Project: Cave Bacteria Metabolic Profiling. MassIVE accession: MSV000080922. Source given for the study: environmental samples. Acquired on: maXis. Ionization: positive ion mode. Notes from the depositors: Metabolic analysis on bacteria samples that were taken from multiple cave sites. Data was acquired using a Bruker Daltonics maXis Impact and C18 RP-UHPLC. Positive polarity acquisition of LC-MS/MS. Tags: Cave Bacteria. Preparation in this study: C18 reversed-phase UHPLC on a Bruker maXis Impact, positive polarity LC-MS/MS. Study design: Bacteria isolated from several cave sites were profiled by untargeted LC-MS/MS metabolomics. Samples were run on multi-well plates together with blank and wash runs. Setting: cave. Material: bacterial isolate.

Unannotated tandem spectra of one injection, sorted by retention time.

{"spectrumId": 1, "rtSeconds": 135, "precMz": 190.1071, "mass_to_charge": [82.9419,91.0531,107.0487,109.0771,116.9729,126.0217,134.0608,137.0675,139.9809,144.0434,146.0585,147.0139,150.0903,153.0271,163.0066,167.0548,177.0526,188.0509], "i": [18.8,33.5,100.0,14.9,20.3,28.5,25.3,25.0,21.4,30.6,18.2,20.0,25.9,15.8,21.0,16.8,17.0,15.5]}

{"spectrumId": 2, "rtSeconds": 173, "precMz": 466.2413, "mass_to_charge": [107.0601,110.0713,116.0702,120.0808,129.1014,130.0488,134.0688,136.0770,147.1123,156.0766,180.0775,181.0963,187.1112,213.1242,217.1184,221.0994,263.1394,293.1588], "i": [33.4,46.7,56.4,55.5,100.0,40.4,57.6,40.6,35.6,35.6,38.4,78.8,31.2,72.9,63.5,29.0,83.6,49.1]}

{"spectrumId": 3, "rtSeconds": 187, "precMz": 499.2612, "mass_to_charge": [110.0712,155.0924,181.0983,183.1493,191.0828,195.1121,211.1471,213.1257,217.1196,218.1231,266.1257,314.1723,346.1498,347.1530,363.1794,446.2148,474.2110,475.2123], "i": [35.1,13.3,16.8,23.1,34.6,14.0,24.6,17.5,100.0,15.5,19.1,52.4,53.3,15.6,51.3,40.4,70.4,29.9]}

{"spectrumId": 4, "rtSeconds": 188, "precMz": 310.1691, "mass_to_charge": [84.0813,98.0228,104.0530,110.0738,120.0811,125.0707,129.1035,130.0875,147.1140,209.1301,217.1348,218.1347,226.1558,227.1423,244.1663,245.1268,245.1678,300.1702], "i": [12.8,8.4,20.3,8.2,28.3,7.6,16.0,34.8,48.1,7.6,34.2,9.0,13.7,8.8,100.0,19.3,17.7,11.5]}

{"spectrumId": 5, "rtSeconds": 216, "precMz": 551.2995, "mass_to_charge": [86.0966,141.1019,155.1181,183.1133,195.1136,200.1396,201.1254,215.1396,222.1217,228.1339,229.1548,230.1581,325.1862,326.2075,327.2097,389.2069,437.7352,438.2355], "i": [6.9,8.2,14.5,10.0,4.5,53.4,5.8,7.6,5.1,5.9,78.5,5.4,3.9,100.0,7.8,5.4,13.3,4.3]}

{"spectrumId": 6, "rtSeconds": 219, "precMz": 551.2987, "mass_to_charge": [86.0994,120.0817,141.1027,155.1182,183.1123,195.1119,200.1392,201.1232,213.1218,228.1353,229.1546,230.1578,267.0733,307.1628,326.2074,327.2101,437.7352,438.2383], "i": [6.6,6.0,6.6,18.2,9.8,5.3,39.3,11.2,5.9,8.3,90.5,10.5,4.9,10.5,100.0,14.6,9.9,6.3]}

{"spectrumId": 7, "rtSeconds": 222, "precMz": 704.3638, "mass_to_charge": [120.0799,186.1244,195.1145,212.1036,214.1195,215.1409,217.1173,226.1215,229.1527,230.1111,243.1354,331.1576,343.1604,360.1904,428.2152,429.2153,456.2465,555.3144], "i": [23.0,86.2,21.1,19.8,62.6,21.9,17.7,16.4,16.7,24.0,34.8,37.8,68.7,18.2,100.0,17.9,30.1,27.5]}

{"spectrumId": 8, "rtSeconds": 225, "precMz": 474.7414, "mass_to_charge": [110.0698,116.0693,120.0819,126.0538,169.1320,183.1493,197.1289,212.1029,217.1332,226.1172,229.0981,229.1549,243.0849,245.1255,360.1959,408.2133,425.2034,425.7112], "i": [48.5,72.5,76.2,48.7,57.2,97.8,63.2,39.8,100.0,54.2,60.0,43.2,41.0,85.4,40.0,41.4,70.7,42.8]}

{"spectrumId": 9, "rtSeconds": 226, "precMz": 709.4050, "mass_to_charge": [211.1440,215.1384,216.1413,226.1167,230.1135,284.1216,316.1837,332.1949,340.1620,391.2325,425.2463,453.2444,454.2436,537.3013,538.3290,566.3262,567.3315,638.3505], "i": [10.7,100.0,15.8,7.6,10.5,10.2,13.9,7.0,13.9,9.7,8.3,25.6,8.8,7.0,12.5,24.3,10.6,8.0]}

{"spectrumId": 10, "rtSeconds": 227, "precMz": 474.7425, "mass_to_charge": [84.0435,86.0975,110.0681,120.0802,169.1350,170.0573,183.1471,197.1286,199.0870,200.0894,215.1371,217.1314,229.1032,245.1203,284.1369,298.1154,300.1619,376.6873], "i": [68.1,53.0,74.8,100.0,93.6,62.0,98.1,52.1,81.8,72.5,87.8,57.2,51.1,67.1,61.7,54.6,58.2,64.6]}

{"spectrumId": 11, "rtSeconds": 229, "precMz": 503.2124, "mass_to_charge": [120.0810,127.0866,130.0650,136.0759,155.0809,183.0910,183.1476,184.0754,185.0800,188.0704,213.0865,217.1332,229.0966,229.1535,230.1084,233.1277,257.0901,337.2226], "i": [8.6,7.3,14.7,8.9,13.3,24.0,12.7,58.7,7.7,12.2,7.5,9.4,100.0,12.0,30.3,10.1,9.9,9.2]}

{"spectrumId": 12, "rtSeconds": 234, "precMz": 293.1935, "mass_to_charge": [96.9964,139.0441,140.0348,153.0589,157.0532,171.0690,175.0631,189.0786,193.0738,193.1218,194.0845,212.0948,213.0992,230.1059,239.1013,248.1176,249.1153,257.1147], "i": [5.9,6.4,6.2,9.4,8.5,13.3,15.9,12.6,5.6,13.9,40.9,69.3,8.9,100.0,7.4,36.7,8.6,14.6]}

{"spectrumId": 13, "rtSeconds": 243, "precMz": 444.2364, "mass_to_charge": [116.0705,120.0811,127.0865,136.0755,155.0825,183.1496,204.1398,217.1340,233.1267,240.1679,245.1290,261.1245,301.1933,318.1436,337.2231,365.2142,399.1992,408.1928], "i": [100.0,39.3,24.1,39.9,46.4,39.9,15.2,41.4,38.2,15.6,29.7,50.0,15.6,13.7,19.3,14.1,20.7,15.6]}

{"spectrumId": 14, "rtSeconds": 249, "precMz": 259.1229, "mass_to_charge": [91.0549,110.0694,115.0494,122.0753,138.0840,145.0655,153.0574,154.0661,155.0685,167.0594,168.0721,169.0905,181.0768,182.0798,188.1430,197.1176,241.0969,259.1231], "i": [9.8,4.1,3.6,2.6,2.8,3.3,2.8,18.7,6.5,4.3,3.2,2.8,84.0,19.1,2.8,3.7,4.4,100.0]}

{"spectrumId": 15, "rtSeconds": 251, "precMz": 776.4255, "mass_to_charge": [120.0803,197.1283,230.1133,245.1137,246.1153,296.1953,298.1729,331.1591,342.1802,355.1614,395.2677,455.2667,583.3231,584.3248,608.3392,707.4082,725.4172,726.4225], "i": [14.5,19.7,22.1,100.0,19.3,19.5,8.8,9.7,13.4,15.4,14.9,13.3,22.4,13.9,10.4,10.4,16.9,9.2]}

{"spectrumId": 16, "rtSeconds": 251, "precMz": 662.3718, "mass_to_charge": [120.0811,171.1147,181.0984,197.1259,229.1527,245.1140,246.1167,296.1945,298.1774,342.1811,345.7101,355.1608,397.2444,398.2463,455.2690,496.3125,555.3279,583.3215], "i": [21.6,17.2,8.9,14.4,13.5,100.0,13.0,14.5,25.3,9.9,10.4,14.7,21.4,9.4,8.8,17.4,9.4,23.9]}

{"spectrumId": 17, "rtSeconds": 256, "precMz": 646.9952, "mass_to_charge": [110.0729,120.0812,201.1260,216.1000,226.1213,229.1504,235.1189,266.1270,278.1503,296.1590,326.2066,331.1590,363.1785,395.2311,419.7220,428.2123,468.2439,628.2776], "i": [96.9,75.3,41.7,53.0,74.3,42.2,63.3,60.9,41.7,70.8,48.0,60.4,60.2,50.6,89.9,100.0,43.2,47.0]}

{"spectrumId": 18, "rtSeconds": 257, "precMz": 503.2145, "mass_to_charge": [101.0729,110.0732,120.0805,144.0792,156.0788,183.0931,183.1521,184.0765,211.0878,247.1793,274.1227,339.2269,340.2331,341.2319,388.1748,407.1900,429.7116,474.2040], "i": [16.9,18.1,38.7,23.7,22.0,43.9,14.0,100.0,14.9,42.9,23.7,32.5,20.7,24.2,15.1,15.1,17.2,13.1]}

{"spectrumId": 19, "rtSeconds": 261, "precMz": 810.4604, "mass_to_charge": [169.1329,195.1127,197.1270,200.1364,229.1536,263.1375,264.1387,296.1976,308.1974,309.1945,360.1895,361.1931,403.7479,409.2401,620.3261,620.3569,638.3453,639.3468], "i": [3.2,4.4,5.9,7.9,4.1,37.3,9.4,6.0,4.1,2.8,100.0,25.1,3.1,3.6,3.9,4.1,4.4,3.6]}

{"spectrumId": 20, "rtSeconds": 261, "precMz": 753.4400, "mass_to_charge": [86.0975,183.1508,195.1136,197.1228,211.1410,229.1525,245.1101,263.1386,264.1408,308.1965,360.1899,361.1924,409.2372,459.2539,537.2973,638.3529,650.3929,751.4369], "i": [7.0,8.6,9.1,7.1,6.4,5.5,5.7,39.6,12.0,8.3,100.0,27.2,8.8,6.3,6.5,7.3,8.9,8.7]}

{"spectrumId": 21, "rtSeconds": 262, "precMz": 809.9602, "mass_to_charge": [166.0845,167.1196,169.1331,195.1117,197.1249,200.1389,201.1422,228.1344,263.1385,264.1400,308.1945,325.1882,360.1902,361.1932,362.1979,409.2407,537.3024,638.3470], "i": [3.4,4.2,3.0,4.0,6.9,10.6,3.5,4.3,32.2,7.3,6.7,3.8,100.0,22.5,4.5,5.1,5.8,8.9]}

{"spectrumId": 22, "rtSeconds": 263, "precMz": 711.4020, "mass_to_charge": [183.1456,197.1268,199.1068,227.1027,228.1054,229.1148,247.1253,298.1711,326.1647,342.1758,344.1783,345.1807,397.2412,454.2162,455.2581,496.3099,583.3185,584.3240], "i": [15.3,18.8,36.8,53.4,18.9,18.7,14.3,24.9,16.9,20.7,100.0,28.1,25.3,13.2,18.3,24.0,42.7,15.8]}

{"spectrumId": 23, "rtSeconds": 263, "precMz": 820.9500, "mass_to_charge": [86.0951,169.1375,195.1169,200.1390,228.1319,229.1505,263.1376,312.1481,360.1880,361.1943,380.1266,577.3182,707.3864,707.8912,708.3871,708.9028,716.2936,793.4212], "i": [15.4,21.5,18.0,41.8,24.6,19.4,27.3,15.6,100.0,30.0,17.8,14.2,59.4,29.6,26.8,12.4,12.3,13.7]}

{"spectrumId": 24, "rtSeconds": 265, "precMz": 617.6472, "mass_to_charge": [120.0787,136.0716,155.0900,195.1131,244.1283,245.1311,249.1014,252.1317,315.1570,341.1773,342.1819,363.1741,419.7185,526.2718,540.0059,558.2753,607.8375,615.3487], "i": [22.0,15.2,21.6,20.9,100.0,18.4,17.1,28.5,17.7,62.2,23.1,30.2,21.3,15.6,18.0,23.7,15.9,16.2]}

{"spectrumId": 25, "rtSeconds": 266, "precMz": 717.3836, "mass_to_charge": [169.1327,245.1123,246.1136,292.1260,310.1368,342.1799,381.2100,409.2057,410.2053,455.2621,456.2653,480.2767,486.2677,508.2719,525.3580,555.3240,583.3177,584.3244], "i": [32.3,100.0,13.1,15.2,35.0,14.4,41.2,61.8,16.1,25.1,12.2,16.6,14.7,38.5,12.6,13.1,38.5,14.6]}

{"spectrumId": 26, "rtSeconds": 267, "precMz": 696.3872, "mass_to_charge": [120.0815,183.1140,195.1154,200.1372,201.1411,217.1334,228.1335,245.1128,246.1150,308.1945,342.1794,409.2427,427.2672,455.2645,472.2902,486.2671,583.3206,638.3464], "i": [17.7,8.9,13.5,58.5,8.6,9.1,13.7,100.0,18.3,13.1,12.5,8.5,14.8,18.1,10.2,10.8,26.0,13.3]}

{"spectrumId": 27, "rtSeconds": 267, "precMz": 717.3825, "mass_to_charge": [120.0796,169.1332,200.1381,209.0966,213.1216,217.1296,245.1121,296.1969,342.1753,381.2057,409.2054,424.2251,455.2624,472.2839,508.2727,509.2810,555.3256,583.3212], "i": [19.0,40.2,42.9,11.4,11.6,17.9,100.0,13.3,16.8,28.4,45.3,10.9,22.4,20.9,32.6,16.1,13.7,20.7]}

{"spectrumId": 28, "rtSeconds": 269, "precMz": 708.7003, "mass_to_charge": [86.0982,141.1044,155.1183,171.1160,183.1123,183.1477,185.1654,187.1460,200.1370,211.1465,228.1358,230.1122,245.1132,309.1960,312.1871,384.1858,409.2448,633.6446], "i": [13.2,26.7,15.9,17.6,35.9,39.5,19.8,16.8,100.0,13.9,26.7,24.2,14.1,16.3,15.6,22.1,18.8,19.8]}

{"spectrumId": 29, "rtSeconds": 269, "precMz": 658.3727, "mass_to_charge": [110.0730,167.1190,183.1476,195.1124,211.1426,217.1309,245.1115,246.1147,269.1160,341.1736,342.1725,358.2144,427.2665,455.2592,458.2809,583.3158,584.3160,585.3233], "i": [26.6,30.1,45.3,31.0,40.2,48.6,100.0,36.7,26.6,24.4,45.9,24.2,29.2,38.5,30.3,49.4,33.8,29.7]}

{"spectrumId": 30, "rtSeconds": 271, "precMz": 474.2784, "mass_to_charge": [110.0728,120.0436,126.0554,130.0668,136.0758,157.1257,170.0540,186.0723,197.1299,226.0680,239.2121,256.2362,257.2398,280.2360,285.1017,298.2533,328.1675,350.2181], "i": [28.7,25.7,21.5,27.9,73.5,17.3,19.5,18.8,17.1,20.6,23.9,100.0,25.9,16.7,17.3,19.8,17.3,18.4]}

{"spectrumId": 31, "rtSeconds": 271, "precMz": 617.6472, "mass_to_charge": [110.0698,120.0782,155.0904,167.1195,173.1259,183.1478,227.1043,244.1285,252.1377,266.1234,278.1475,315.1525,341.1800,342.1823,363.1755,364.1759,377.2129,477.9883], "i": [40.3,40.6,25.1,29.3,27.1,28.0,47.7,100.0,28.7,34.1,39.6,23.8,53.6,36.8,46.5,31.5,25.3,28.0]}

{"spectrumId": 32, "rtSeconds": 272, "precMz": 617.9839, "mass_to_charge": [120.0812,171.1140,211.1418,229.1521,235.1196,244.1275,245.1292,252.1306,296.1611,339.0514,341.1781,363.1774,406.2298,419.7162,477.9862,540.0047,558.2804,573.3151], "i": [42.1,23.8,19.3,22.6,31.2,98.5,34.4,22.2,27.1,22.1,100.0,26.9,19.3,20.8,33.7,31.0,20.0,18.2]}

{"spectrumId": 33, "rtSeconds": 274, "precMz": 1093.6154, "mass_to_charge": [227.1028,229.1168,247.1307,308.1955,342.1818,344.1802,345.1815,454.2269,455.2652,472.2382,537.3021,583.3206,584.3222,638.3525,865.4770,926.4930,927.4977,928.5022], "i": [23.6,12.2,6.2,5.8,8.0,100.0,21.1,6.1,8.6,7.1,5.3,24.5,12.2,5.1,6.7,28.4,15.8,7.6]}

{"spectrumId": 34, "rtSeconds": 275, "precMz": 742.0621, "mass_to_charge": [110.0723,126.0546,141.1028,155.1186,167.1187,183.1106,183.1466,200.1390,211.1376,228.1354,233.1603,253.1341,307.1651,312.1927,553.3403,634.0094,666.0134,666.3531], "i": [10.6,11.3,13.4,21.6,13.4,14.3,13.6,100.0,10.6,23.9,9.6,9.3,10.6,13.2,10.2,11.0,13.1,12.6]}

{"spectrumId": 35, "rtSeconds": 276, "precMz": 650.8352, "mass_to_charge": [86.0980,120.0811,132.1021,195.0768,197.1289,213.0863,215.1371,245.0828,245.1822,324.1120,342.1275,343.1312,428.2117,443.1888,461.2053,489.2016,490.2089,574.2867], "i": [66.6,48.8,31.1,21.8,24.7,35.6,34.2,30.2,30.8,26.0,100.0,26.4,31.1,25.3,23.8,45.6,21.2,22.7]}

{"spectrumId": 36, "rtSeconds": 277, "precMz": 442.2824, "mass_to_charge": [138.0907,168.1449,169.1552,171.0747,171.1505,182.1414,191.1479,197.1293,227.1840,242.1102,254.2615,256.2382,257.2426,280.2391,297.2647,363.2733,381.2850,382.2909], "i": [11.4,6.0,6.1,7.0,6.0,7.3,8.8,12.7,7.1,6.1,14.4,100.0,20.7,8.6,7.9,11.9,32.7,9.7]}

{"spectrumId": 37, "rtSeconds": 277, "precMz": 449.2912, "mass_to_charge": [86.0995,110.0938,168.1425,171.1484,171.1688,177.1510,191.1478,197.1284,200.1041,201.0863,230.1142,254.2539,256.2382,298.2654,363.2750,381.2849,382.2875,447.2941], "i": [6.3,7.3,6.0,9.4,6.3,8.3,10.6,13.2,9.7,14.1,11.2,6.4,100.0,8.6,7.0,24.8,8.3,19.4]}

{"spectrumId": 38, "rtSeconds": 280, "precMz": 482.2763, "mass_to_charge": [86.1013,90.0561,116.0706,130.0643,146.0643,159.0901,172.0955,197.1225,210.0835,228.1132,229.1509,241.1900,243.1524,245.0643,323.1164,336.1053,366.1947,428.2940], "i": [38.3,62.1,43.8,39.1,38.3,100.0,47.2,45.5,38.3,36.2,53.2,40.8,46.0,46.0,42.9,59.5,60.8,46.0]}

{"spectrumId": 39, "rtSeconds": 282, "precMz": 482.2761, "mass_to_charge": [129.1002,133.0617,159.0959,197.1064,198.1478,201.1338,209.1258,211.1511,231.0961,239.1171,243.1382,260.1080,305.1271,314.1516,326.1720,338.2225,366.2002,380.2308], "i": [67.0,66.4,69.4,65.3,88.0,88.6,73.0,67.6,63.4,100.0,58.7,70.0,85.6,63.4,70.0,93.4,65.9,58.1]}

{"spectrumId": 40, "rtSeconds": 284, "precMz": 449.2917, "mass_to_charge": [86.0962,138.0925,145.0611,169.1518,170.0442,177.1483,191.1464,197.1309,254.2594,256.2385,257.2407,280.2396,297.2646,298.2513,363.2777,381.2851,382.2890,399.2927], "i": [5.3,5.9,6.2,5.2,5.4,6.8,12.6,13.3,10.2,100.0,12.7,10.3,6.5,5.4,9.8,50.0,11.1,5.3]}

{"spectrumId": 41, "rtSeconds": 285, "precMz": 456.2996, "mass_to_charge": [86.0980,155.1161,168.1409,177.1530,185.1654,195.0723,200.1019,201.0891,241.0829,254.2596,256.2383,257.2418,297.2662,363.2743,371.2975,381.2852,382.2913,452.3585], "i": [16.1,7.3,7.8,11.0,13.4,7.7,14.9,9.1,11.2,10.2,100.0,24.5,9.2,8.9,6.7,38.9,17.2,11.8]}

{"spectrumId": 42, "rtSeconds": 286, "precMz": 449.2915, "mass_to_charge": [86.0964,138.0913,177.1494,183.1474,185.1645,201.0932,217.1289,254.2583,256.2390,257.2408,280.2418,298.2451,298.2685,325.0222,353.2917,363.2741,381.2864,382.2871], "i": [18.5,9.4,9.3,11.3,10.9,9.4,8.7,14.9,100.0,21.8,11.7,11.9,9.3,9.3,10.5,15.1,37.3,19.0]}

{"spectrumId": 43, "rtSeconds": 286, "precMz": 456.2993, "mass_to_charge": [101.0729,110.0686,138.0912,156.0777,158.0806,173.1295,177.1309,185.1674,200.1067,201.0852,213.1562,215.1213,215.1447,230.1136,256.2374,281.2462,381.2858,452.3593], "i": [10.6,13.9,9.0,14.6,12.0,9.6,9.3,9.0,22.5,9.6,12.4,9.4,10.4,19.3,100.0,12.5,27.3,12.0]}

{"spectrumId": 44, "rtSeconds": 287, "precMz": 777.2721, "mass_to_charge": [96.0458,104.0510,126.0554,137.0715,144.0631,176.0106,199.1071,212.1975,213.0940,229.1538,230.1140,230.2089,245.1173,325.2468,326.2532,374.2708,453.2399,583.4423], "i": [30.6,14.4,19.1,16.9,25.4,23.6,18.2,33.3,21.2,19.8,16.6,18.2,21.0,100.0,23.6,17.3,15.6,15.1]}

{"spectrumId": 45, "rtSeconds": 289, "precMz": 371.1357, "mass_to_charge": [95.0129,108.0588,146.0354,147.0374,175.0593,186.1049,212.0444,230.0550,231.1251,242.0539,257.0690,258.0514,258.0749,325.1294,327.1418,338.1124,353.1409,371.1356], "i": [100.0,26.7,84.6,12.4,18.0,26.7,12.8,26.0,54.0,18.2,27.4,23.4,12.5,25.4,13.7,13.8,20.9,75.8]}

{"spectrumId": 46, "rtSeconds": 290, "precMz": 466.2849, "mass_to_charge": [95.0136,96.0439,110.0695,120.0809,149.1377,155.1170,197.1269,204.0981,235.2149,254.2606,256.2386,257.0701,257.2395,325.1332,363.2758,371.1397,381.2848,452.3566], "i": [9.5,8.8,10.0,40.7,9.4,9.8,13.3,9.4,8.5,15.5,100.0,10.8,15.9,23.0,9.5,8.3,34.7,11.5]}

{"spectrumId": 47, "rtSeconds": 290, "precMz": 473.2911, "mass_to_charge": [96.0448,102.0924,120.0807,128.1080,138.0960,154.0940,172.1104,186.0884,199.0673,200.0397,201.0917,234.2097,256.2373,277.1491,311.1789,342.1817,381.2908,470.3746], "i": [12.5,19.4,33.0,13.4,12.8,14.8,25.1,21.1,16.1,17.6,14.5,12.8,100.0,15.1,12.5,17.3,25.0,14.7]}

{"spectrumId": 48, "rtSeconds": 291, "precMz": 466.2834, "mass_to_charge": [103.0559,110.0698,120.0819,129.1022,140.1498,156.0768,169.0093,177.1080,187.1066,211.1473,256.1189,256.2404,257.0657,257.2426,325.1259,337.2919,381.2863,383.2860], "i": [14.8,16.5,43.7,15.0,14.3,16.2,14.5,19.4,24.3,14.8,15.3,100.0,18.2,16.9,16.9,17.6,55.4,24.6]}

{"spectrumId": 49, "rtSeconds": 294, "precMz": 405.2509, "mass_to_charge": [101.0637,129.0985,130.0864,141.0713,206.0555,212.0905,213.1097,214.1198,215.1253,232.1304,235.1713,239.0864,260.0945,277.1756,280.0673,284.1438,335.1690,345.2342], "i": [9.5,8.7,17.7,9.2,10.6,14.6,8.0,100.0,16.1,13.7,9.1,10.0,10.0,10.1,9.6,8.0,10.6,8.5]}

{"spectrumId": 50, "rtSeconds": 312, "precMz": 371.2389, "mass_to_charge": [110.0713,117.9135,130.0683,151.1275,167.0603,169.0841,178.0528,191.1743,199.0891,229.0723,266.1301,303.1458,306.0559,313.2193,329.1954,356.9741,369.1704,371.2374], "i": [15.0,13.7,18.7,14.2,13.9,13.7,13.5,13.5,14.6,14.4,17.7,21.4,15.9,16.1,19.8,13.7,15.0,100.0]}

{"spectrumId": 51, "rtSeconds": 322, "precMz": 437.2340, "mass_to_charge": [98.9743,110.0720,149.1448,150.0516,172.0987,195.0052,221.9442,225.1003,233.1910,237.1250,240.0650,243.1641,296.0538,333.1062,335.1576,339.1009,380.9529,437.2359], "i": [8.5,14.3,8.9,10.6,11.7,9.0,8.5,10.3,18.3,12.2,9.1,8.1,8.3,8.5,8.3,8.5,10.0,100.0]}

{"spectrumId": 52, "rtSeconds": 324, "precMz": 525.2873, "mass_to_charge": [102.0592,102.0924,104.0570,110.0698,122.0875,171.1008,172.0923,201.1259,202.0855,211.1801,251.1356,254.1054,255.1078,265.0902,267.1593,296.0571,461.2393,525.2847], "i": [11.0,11.1,11.7,14.2,11.3,9.4,18.2,10.8,9.8,9.4,10.1,15.2,11.5,10.1,9.7,9.8,11.3,100.0]}

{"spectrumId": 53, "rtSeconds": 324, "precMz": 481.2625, "mass_to_charge": [86.0996,101.0696,110.0705,123.1154,141.0665,158.0913,159.0936,161.0931,170.0895,247.9672,274.1186,296.1074,308.3689,343.1876,355.2340,397.2438,425.2372,481.2610], "i": [8.2,9.7,10.0,11.2,9.4,18.6,10.8,9.9,8.7,7.6,10.6,9.7,7.9,8.6,8.6,10.3,9.6,100.0]}

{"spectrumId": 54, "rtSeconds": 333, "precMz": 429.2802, "mass_to_charge": [110.0676,133.0698,172.0980,177.9601,187.0712,202.1190,225.0351,231.0898,252.1041,263.0704,275.0768,277.0287,287.1059,306.1152,334.9086,354.8967,387.2319,429.2829], "i": [7.4,5.3,5.8,4.6,5.8,4.6,4.6,4.3,4.3,4.5,4.4,4.7,4.8,5.2,4.9,4.7,13.7,100.0]}

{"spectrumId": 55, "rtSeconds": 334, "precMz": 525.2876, "mass_to_charge": [84.0464,86.0998,142.0838,150.1371,153.0987,172.1008,214.1198,276.1593,311.2876,319.1967,335.2361,372.1322,388.3451,416.7650,429.9632,441.0764,489.2968,525.2889], "i": [10.4,7.6,12.1,8.4,8.3,8.1,7.6,8.4,7.7,13.6,7.8,8.1,8.1,7.7,8.0,8.3,9.3,100.0]}

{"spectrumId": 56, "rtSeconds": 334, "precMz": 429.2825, "mass_to_charge": [105.0674,133.0675,138.0656,172.0983,173.9942,186.1127,238.1326,255.2447,268.1221,285.1368,294.1284,300.2038,326.8778,359.2501,371.2085,387.2299,388.2380,429.2823], "i": [4.4,5.6,3.5,3.8,3.5,3.4,4.5,4.4,3.8,4.2,3.4,3.9,3.5,3.4,3.9,15.1,3.4,100.0]}

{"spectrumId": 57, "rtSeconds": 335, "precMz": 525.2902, "mass_to_charge": [101.0718,127.0550,129.0999,131.0928,141.0832,172.1001,225.1335,235.1166,272.1340,277.1099,301.1482,328.9115,337.1094,341.1250,358.1057,415.6943,446.1674,525.2894], "i": [8.6,8.3,6.9,7.0,6.5,10.8,8.6,11.8,6.6,7.1,6.5,7.0,6.4,6.4,7.8,7.7,7.4,100.0]}

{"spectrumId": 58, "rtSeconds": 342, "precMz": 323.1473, "mass_to_charge": [132.0047,134.0676,143.0069,152.9634,153.0125,159.0083,172.1062,180.0051,190.1121,195.0748,251.1244,260.0117,272.9806,275.1525,278.0196,290.0238,290.1159,323.1456], "i": [10.6,10.6,12.1,10.6,11.6,10.4,12.1,10.6,10.8,12.4,59.5,24.6,11.3,12.7,16.2,22.0,18.8,100.0]}

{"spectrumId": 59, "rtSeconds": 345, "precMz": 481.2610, "mass_to_charge": [81.0716,87.0429,100.0908,110.0705,158.0911,159.0899,170.1558,181.0332,198.1539,254.1070,259.1144,283.1595,293.1300,323.0112,335.1374,364.0505,395.1668,481.2633], "i": [8.0,8.6,10.8,16.0,10.8,17.3,9.0,9.0,8.0,12.4,8.5,8.9,9.7,8.3,8.2,8.4,11.6,100.0]}

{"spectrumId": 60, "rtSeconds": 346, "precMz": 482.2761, "mass_to_charge": [101.0714,120.0796,128.9936,130.0659,158.0914,159.0945,161.0984,165.0094,170.0889,172.0961,196.1469,202.1196,206.0811,229.1183,253.1205,295.1824,335.1919,424.2580], "i": [77.0,94.2,70.5,74.6,90.9,85.2,86.8,82.7,81.9,94.2,86.0,87.7,85.2,81.9,74.6,100.0,71.3,71.3]}
